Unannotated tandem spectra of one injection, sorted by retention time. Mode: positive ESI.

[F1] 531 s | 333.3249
above 33% of base peak	333.328
8-33%	123.091
below 8%	107.083	121.068	122.066	137.112	147.089	150.114	152.118	164.132	197.894	233.149	275.237	305.152	318.297

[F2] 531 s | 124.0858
above 33% of base peak	124.084
below 8%	83.054	95.086	97.037

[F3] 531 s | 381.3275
above 33% of base peak	381.327
8-33%	173.108	185.105	187.121	199.121
below 8%	131.092	147.093	157.076	158.087	170.080	171.091	173.068	182.085	186.111	197.115	200.127	215.147	227.148

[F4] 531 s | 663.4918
above 33% of base peak	663.496
8-33%	81.062	334.231	421.266	422.280	661.653
below 8%	111.084	128.023	147.126	163.147	268.297	357.099	396.211	406.100	416.371	576.450	577.456	660.634

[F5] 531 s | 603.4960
above 33% of base peak	603.500
8-33%	215.129	601.405	601.522
below 8%	123.042	160.075	183.060	192.980	243.194	262.013	281.245	323.135	475.008	546.522	582.550	584.548	600.479	601.450

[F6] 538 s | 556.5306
above 33% of base peak	270.280	538.524	556.535
8-33%	252.266	514.427	520.509	539.525
below 8%	83.083	95.088	253.275	268.260	270.231	272.267	286.272	288.288	296.295	521.503	554.479

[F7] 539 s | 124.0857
above 33% of base peak	124.086
below 8%	81.050	83.058	84.043

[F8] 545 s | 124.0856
above 33% of base peak	124.086
below 8%	83.060	84.040	85.038

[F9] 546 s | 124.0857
above 33% of base peak	124.086
below 8%	78.033	83.053	84.041

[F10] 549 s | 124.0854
above 33% of base peak	124.086
below 8%	83.056

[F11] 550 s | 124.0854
above 33% of base peak	124.086
below 8%	83.059	84.044

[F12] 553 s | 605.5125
above 33% of base peak	603.496	605.509
below 8%	82.943	132.081	147.046	163.114	243.176	253.105	300.284	321.239	322.238	323.253	324.259	469.362	535.484	599.401	602.470	603.781

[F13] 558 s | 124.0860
above 33% of base peak	124.085
below 8%	83.058

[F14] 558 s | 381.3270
above 33% of base peak	381.327
8-33%	187.122	197.106	211.123
below 8%	171.089	172.098	181.100	186.115	186.136	195.095	196.098	199.118	212.126	212.148	213.137	291.151	337.046	379.372

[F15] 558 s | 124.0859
above 33% of base peak	124.086
below 8%	81.069

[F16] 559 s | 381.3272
above 33% of base peak	187.123	381.326
8-33%	172.097	186.113	196.098	199.122	211.122	212.130
below 8%	171.097	182.082	185.105	189.131	197.109	198.111	200.115	210.114	213.137	281.211

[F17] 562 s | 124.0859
above 33% of base peak	124.086
below 8%	83.054

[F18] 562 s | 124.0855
above 33% of base peak	124.087
8-33%	123.086

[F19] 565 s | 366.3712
above 33% of base peak	366.373
8-33%	111.079	123.125	183.059	207.095	238.115	253.129	296.334	340.376	364.298
below 8%	81.053	97.095	342.170	364.355

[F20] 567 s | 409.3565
above 33% of base peak	187.123	409.355
8-33%	159.087	172.102	186.110	188.128	199.125	213.135
below 8%	137.055	173.100	181.085	185.102	198.117	237.108	253.139	255.191	371.152	394.354

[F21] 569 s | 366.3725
above 33% of base peak	366.375
8-33%	83.066	125.071	192.127	296.325	348.366
below 8%	171.999

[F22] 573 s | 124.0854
above 33% of base peak	124.086
8-33%	83.059	107.059

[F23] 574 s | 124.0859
above 33% of base peak	124.086
8-33%	83.059

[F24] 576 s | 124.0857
above 33% of base peak	124.084
8-33%	83.060
below 8%	97.076

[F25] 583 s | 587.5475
above 33% of base peak	587.548
below 8%	93.031	123.039	148.106	151.093	161.131	163.149	193.084	211.101	264.268	265.104	268.117	305.252	368.308	543.311	545.102	560.386	585.447

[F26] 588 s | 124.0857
above 33% of base peak	124.086
below 8%	97.073

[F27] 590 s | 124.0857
above 33% of base peak	124.085
below 8%	83.055	84.054	85.077	107.061

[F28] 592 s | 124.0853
above 33% of base peak	124.087
below 8%	83.057	84.039

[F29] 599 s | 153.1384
above 33% of base peak	153.138
below 8%	135.056

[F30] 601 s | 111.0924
above 33% of base peak	88.004	97.010	106.015
8-33%	78.998	98.006	107.015	109.020
below 8%	79.996	83.997	86.939	87.005	89.004	90.008	96.008	99.002	100.010	104.949	111.090

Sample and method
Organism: Homo sapiens
Mass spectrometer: maXis
This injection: clinical group: healthy; method: reverse phase C18, ESI positive, maXis II; extract: methanol-water (1:1); material: feces
Study: twin study
Keywords: fecal, NAFLD, twins
